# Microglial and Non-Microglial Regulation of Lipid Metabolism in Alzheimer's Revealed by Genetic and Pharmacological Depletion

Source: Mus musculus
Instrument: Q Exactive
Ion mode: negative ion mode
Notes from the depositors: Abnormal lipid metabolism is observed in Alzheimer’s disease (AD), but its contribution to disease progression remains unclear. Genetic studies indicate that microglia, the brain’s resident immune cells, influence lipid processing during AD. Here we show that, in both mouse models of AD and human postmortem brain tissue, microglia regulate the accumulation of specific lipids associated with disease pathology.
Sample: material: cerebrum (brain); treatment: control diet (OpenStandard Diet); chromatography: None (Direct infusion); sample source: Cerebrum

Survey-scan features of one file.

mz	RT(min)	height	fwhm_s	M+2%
863.608	1.20	2.7e4	8	-
551.954	1.20	2.5e4	6	-
795.571	1.20	2.5e4	10	-
809.612	1.20	2.5e4	8	-
623.570	1.20	2.4e4	4	-
854.495	1.20	2.4e4	34	-
613.269	1.20	2.3e4	4	-
751.504	1.20	2.3e4	6	-
983.810	1.20	2.3e4	4	-
887.608	1.20	2.2e4	3	-
713.993	1.20	2.2e4	7	-
841.499	1.20	2.1e4	17	-
562.518	1.20	2.0e4	15	-
718.401	1.20	2.0e4	6	-
755.576	1.20	2.0e4	7	-
880.505	1.20	2.0e4	3	-
584.354	1.20	1.9e4	6	-
957.128	1.20	1.9e4	5	-
790.480	1.20	1.8e4	7	-
763.001	1.20	1.7e4	8	-
583.331	1.21	2.2e4	7	-
599.362	1.21	2.1e4	5	-
611.559	1.21	2.0e4	4	-
605.455	1.21	1.9e4	3	-
672.505	1.21	1.6e4	5	-
801.403	1.22	5.2e4	4	-
592.479	1.22	2.5e4	3	-
685.515	1.22	2.1e4	7	-
777.362	1.22	1.6e4	3	-
559.455	1.22	1.3e4	5	-
639.461	1.23	2.8e4	6	-
593.492	1.23	2.2e4	10	-
933.920	1.23	2.0e4	4	-
582.516	1.23	1.8e4	14	-
643.497	1.23	1.5e4	3	-
613.539	1.24	2.6e4	7	-
585.508	1.24	1.5e4	3	-
659.548	1.28	1.9e4	4	-
867.929	1.30	2.1e4	11	-
573.275	1.30	1.5e4	8	-
739.380	1.31	3.7e4	6	-
734.940	1.31	3.0e4	10	-
678.463	1.31	2.3e4	8	-
745.556	1.31	1.6e4	5	-
617.355	1.31	1.6e4	11	-
787.394	1.31	1.6e4	12	-
734.468	1.31	1.5e4	7	-
568.438	1.31	1.4e4	4	-
861.892	1.31	1.4e4	7	-
861.231	1.31	1.4e4	5	-
575.466	1.32	3.1e4	9	-
743.541	1.32	2.6e4	12	-
802.406	1.32	2.2e4	6	-
593.407	1.32	1.9e4	7	-
605.455	1.32	1.8e4	5	-
974.552	1.32	1.8e4	6	-
843.592	1.32	1.4e4	4	-
728.376	1.33	3.1e4	27	-
700.499	1.33	1.9e4	5	-
911.888	1.33	1.8e4	5	-
685.305	1.33	1.2e4	4	-
734.970	1.33	2.5e4	10	-
683.307	1.33	2.0e4	10	-
810.437	1.33	1.8e4	9	-
623.571	1.35	2.2e4	9	-
608.283	1.36	3.8e4	16	-
944.822	1.36	2.6e4	15	-
557.455	1.36	2.2e4	23	-
664.426	1.36	2.2e4	17	-
761.898	1.36	2.0e4	5	-
957.921	1.36	2.0e4	7	-
584.355	1.36	1.8e4	12	-
586.493	1.36	1.8e4	7	-
812.540	1.37	3.9e4	4	-
627.451	1.37	1.9e4	6	-
861.592	1.37	1.5e4	12	-
571.350	1.38	1.9e4	21	-
738.502	1.39	4.7e4	8	-
943.425	1.39	2.2e4	6	-
759.977	1.39	1.9e4	13	-
957.128	1.39	1.8e4	9	-
884.599	1.39	1.8e4	5	-
830.532	1.39	1.7e4	8	-
618.329	1.39	1.7e4	6	-
582.516	1.39	1.6e4	4	-
672.505	1.39	1.5e4	8	-
768.528	1.40	2.7e4	10	-
933.921	1.40	2.4e4	9	-
640.946	1.40	2.3e4	6	-
656.942	1.40	1.7e4	6	-
758.386	1.40	1.6e4	6	-
790.479	1.40	1.3e4	4	-
659.548	1.40	2.5e4	18	-
852.573	1.40	1.5e4	4	-
874.927	1.41	1.9e4	8	-
821.543	1.41	1.7e4	15	-
712.484	1.42	1.9e4	7	-
587.344	1.42	1.5e4	5	-
994.881	1.42	1.5e4	5	-
722.451	1.43	1.9e4	5	-
